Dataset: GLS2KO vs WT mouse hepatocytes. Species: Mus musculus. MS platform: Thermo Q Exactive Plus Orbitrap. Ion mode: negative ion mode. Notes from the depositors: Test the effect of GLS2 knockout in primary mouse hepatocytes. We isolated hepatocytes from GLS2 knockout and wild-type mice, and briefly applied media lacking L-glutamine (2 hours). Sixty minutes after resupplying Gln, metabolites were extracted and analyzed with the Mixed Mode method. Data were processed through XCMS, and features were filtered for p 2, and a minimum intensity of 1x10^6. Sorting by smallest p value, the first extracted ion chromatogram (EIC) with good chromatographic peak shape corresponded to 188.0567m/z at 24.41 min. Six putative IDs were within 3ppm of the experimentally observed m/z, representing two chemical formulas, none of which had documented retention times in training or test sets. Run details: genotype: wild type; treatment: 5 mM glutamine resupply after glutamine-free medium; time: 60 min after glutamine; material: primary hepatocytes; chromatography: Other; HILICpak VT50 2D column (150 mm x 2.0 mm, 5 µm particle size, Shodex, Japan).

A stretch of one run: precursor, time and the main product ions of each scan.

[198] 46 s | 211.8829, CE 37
71.3560 78, 71.3599 86, 97.3836 43, 126.9052 1000, 181.0982 39

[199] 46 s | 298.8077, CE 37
51.0672 625, 52.0365 680, 60.7748 616, 95.6092 678, 104.5206 682, 126.9052 1000, 136.6528 559, 136.7833 659

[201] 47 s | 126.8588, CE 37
126.9053 1000

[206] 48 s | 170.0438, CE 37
50.2529 84, 50.7494 110, 51.5505 91, 52.6309 94, 62.7316 101, 66.1638 110, 66.2563 115, 71.5864 509, 80.6069 91, 102.0564 1000

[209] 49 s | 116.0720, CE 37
72.2947 1000, 81.0064 567, 83.7893 657, 101.5984 566

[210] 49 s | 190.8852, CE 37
56.8099 79, 72.1445 75, 72.1478 143, 88.5977 76, 90.1544 76, 174.8900 132, 190.8852 1000

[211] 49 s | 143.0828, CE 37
58.9334 134, 67.6269 125, 75.0090 1000, 90.4904 146, 99.2711 128, 122.4179 136

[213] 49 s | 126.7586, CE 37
126.9053 1000

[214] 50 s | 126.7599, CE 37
126.9054 1000, 127.0492 6

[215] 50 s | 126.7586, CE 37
126.9054 1000, 127.0499 9

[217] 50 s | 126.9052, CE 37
126.9054 1000

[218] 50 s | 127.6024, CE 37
55.6603 629, 57.1470 617, 66.7256 688, 72.4320 1000

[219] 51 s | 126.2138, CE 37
55.0893 428, 73.7527 425, 126.2153 1000

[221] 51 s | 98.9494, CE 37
82.9544 46, 98.9492 1000

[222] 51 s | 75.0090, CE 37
72.9933 60, 75.0089 1000

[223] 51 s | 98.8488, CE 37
82.9543 1000

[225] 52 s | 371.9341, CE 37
126.9053 1000

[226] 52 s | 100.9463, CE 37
57.0345 8, 84.9514 41, 100.9463 1000

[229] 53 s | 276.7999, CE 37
126.9054 1000, 276.8000 959

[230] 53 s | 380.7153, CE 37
126.9054 1000, 380.7156 119

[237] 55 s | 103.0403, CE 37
59.0138 1000, 64.4023 34, 72.2411 82, 103.0407 54

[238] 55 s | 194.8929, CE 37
126.9053 1000, 194.8925 34

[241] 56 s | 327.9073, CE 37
71.5323 51, 126.9054 1000

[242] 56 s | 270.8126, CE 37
126.9053 1000, 270.8125 24

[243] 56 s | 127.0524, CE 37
126.9054 1000, 127.0500 6

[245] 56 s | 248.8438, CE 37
71.0198 65, 98.9493 1000, 126.9056 102, 248.8440 152

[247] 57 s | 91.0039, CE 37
57.9080 828, 59.9581 1000

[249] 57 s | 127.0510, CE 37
126.9054 1000

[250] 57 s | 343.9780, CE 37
55.2884 60, 72.4064 96, 76.7850 65, 98.9493 1000, 151.4050 69, 162.9289 77

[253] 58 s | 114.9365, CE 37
50.4800 35, 53.6014 37, 58.1613 39, 64.5366 38, 73.0257 37, 106.6014 34, 114.9366 1000

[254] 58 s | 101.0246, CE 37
84.9514 1000

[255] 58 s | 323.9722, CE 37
94.9375 24, 102.0566 28, 126.9055 1000, 165.8903 28, 251.9511 50, 265.7217 31

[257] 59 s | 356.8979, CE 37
60.1935 25, 72.1351 43, 92.7282 23, 101.0165 20, 126.9054 1000, 135.3010 21, 270.9673 20

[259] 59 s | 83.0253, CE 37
55.7388 57, 73.6351 61, 75.9608 53, 83.0253 1000

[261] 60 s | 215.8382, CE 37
59.5758 22, 126.9054 522, 127.8014 22, 215.8383 1000

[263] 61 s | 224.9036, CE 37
126.9054 1000

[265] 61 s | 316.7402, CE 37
54.3887 35, 59.2896 31, 126.9055 176, 134.6520 31, 148.1584 36, 237.5984 31, 316.7403 1000

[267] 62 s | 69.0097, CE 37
50.0793 199, 55.8228 211, 69.0096 1000

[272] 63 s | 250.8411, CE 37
51.3254 38, 58.3046 31, 71.3406 191, 73.5908 31, 100.9465 1000, 126.9053 211, 250.8407 180

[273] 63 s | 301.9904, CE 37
59.6732 46, 64.4826 58, 74.8125 48, 85.9509 45, 86.7906 59, 126.9053 1000, 137.6357 65, 194.5117 47, 228.3903 60

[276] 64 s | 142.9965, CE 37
53.0580 408, 53.3141 436, 65.5724 392, 65.9939 417, 72.5786 509, 75.0088 1000, 78.8622 467, 82.4479 381, 83.6610 383, 108.6496 403

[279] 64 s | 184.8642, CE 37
55.0196 32, 56.9863 34, 126.9053 1000, 184.8638 282

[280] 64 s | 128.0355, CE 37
51.5017 258, 51.7072 250, 56.5436 258, 70.8422 804, 70.8462 1000, 128.0352 593

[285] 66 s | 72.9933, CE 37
70.7229 1000, 72.9933 111

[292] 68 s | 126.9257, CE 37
126.9053 1000

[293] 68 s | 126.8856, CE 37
126.9053 1000

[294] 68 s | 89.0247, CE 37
61.2707 606, 65.9450 611, 89.0250 1000

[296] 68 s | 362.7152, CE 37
116.1312 108, 126.9056 1000, 171.0648 94, 362.7139 903

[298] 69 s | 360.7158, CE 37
68.7274 69, 126.9052 722, 350.5299 72, 360.7159 1000

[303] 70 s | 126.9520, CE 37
126.9055 1000

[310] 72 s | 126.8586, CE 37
126.9053 1000, 127.0489 7

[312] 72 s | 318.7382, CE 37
106.0772 75, 126.9054 407, 185.8938 84, 318.7381 1000

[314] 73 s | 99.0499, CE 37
82.9544 1000

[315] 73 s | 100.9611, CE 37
84.9514 1000

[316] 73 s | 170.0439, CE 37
62.2312 71, 74.5310 83, 79.4719 75, 102.0562 1000, 123.5424 82, 124.1849 95

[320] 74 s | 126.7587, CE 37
126.9053 1000

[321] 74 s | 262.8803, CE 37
56.4689 133, 66.4508 121, 72.1626 266, 72.1660 183, 97.4349 126, 126.9057 1000, 138.7178 145, 256.2041 144

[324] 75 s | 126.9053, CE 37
126.9053 1000

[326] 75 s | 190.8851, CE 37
57.9385 103, 68.0683 98, 174.8905 179, 190.8853 1000

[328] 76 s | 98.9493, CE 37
82.9543 45, 98.9493 1000

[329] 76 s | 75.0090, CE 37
72.9933 64, 75.0089 1000

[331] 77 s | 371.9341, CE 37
126.9054 1000

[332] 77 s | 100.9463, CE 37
84.9514 50, 100.9464 1000

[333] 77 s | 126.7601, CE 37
126.9054 1000, 127.0508 6

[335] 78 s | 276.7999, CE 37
126.9055 1000, 276.8002 857

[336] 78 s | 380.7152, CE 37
126.9053 1000, 380.7155 110

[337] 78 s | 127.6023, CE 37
64.1701 991, 65.4451 1000, 74.2722 970

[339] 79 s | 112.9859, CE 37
51.5777 42, 59.6667 50, 60.0965 46, 68.9959 1000, 71.2205 43, 71.8029 55, 76.4343 57, 88.1290 46, 90.5432 50

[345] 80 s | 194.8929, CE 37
126.9053 1000, 194.8933 36

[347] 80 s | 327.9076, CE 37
126.9052 1000

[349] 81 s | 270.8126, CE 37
126.9053 1000, 270.8142 30

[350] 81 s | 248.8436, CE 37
98.9493 1000, 126.9053 101, 248.8441 192

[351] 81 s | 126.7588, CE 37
126.9053 1000, 127.0496 8

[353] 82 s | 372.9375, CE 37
126.9053 1000

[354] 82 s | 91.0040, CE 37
52.1002 479, 55.9426 472, 70.4425 556, 72.4188 1000, 80.0722 603, 80.5369 547

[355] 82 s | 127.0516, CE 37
126.9053 1000, 127.0496 7

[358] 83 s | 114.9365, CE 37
56.6707 30, 72.4104 54, 77.4478 28, 106.8126 27, 114.9364 1000

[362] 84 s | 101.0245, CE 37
84.9514 1000

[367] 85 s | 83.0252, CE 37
56.7874 51, 72.6443 57, 83.0253 1000

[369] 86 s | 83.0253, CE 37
52.5654 1000

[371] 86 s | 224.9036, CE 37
52.3576 30, 55.5990 33, 67.2864 29, 84.6060 34, 90.0763 38, 112.8250 33, 126.9053 1000, 182.8009 31

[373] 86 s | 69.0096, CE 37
55.0137 568, 69.0094 1000

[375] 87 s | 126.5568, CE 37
126.9054 1000

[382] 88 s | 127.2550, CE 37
126.9054 1000

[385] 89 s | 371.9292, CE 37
126.9054 1000

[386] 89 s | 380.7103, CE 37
126.9055 1000, 380.7159 130

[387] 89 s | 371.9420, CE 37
126.9054 1000

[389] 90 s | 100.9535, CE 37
84.9514 1000

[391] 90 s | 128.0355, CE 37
72.4932 242, 79.6397 254, 82.3251 254, 121.3447 242, 124.7296 246, 128.0358 1000

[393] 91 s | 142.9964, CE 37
72.4210 344, 75.0088 1000, 92.8551 171, 136.9847 173

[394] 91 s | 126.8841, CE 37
126.9054 1000
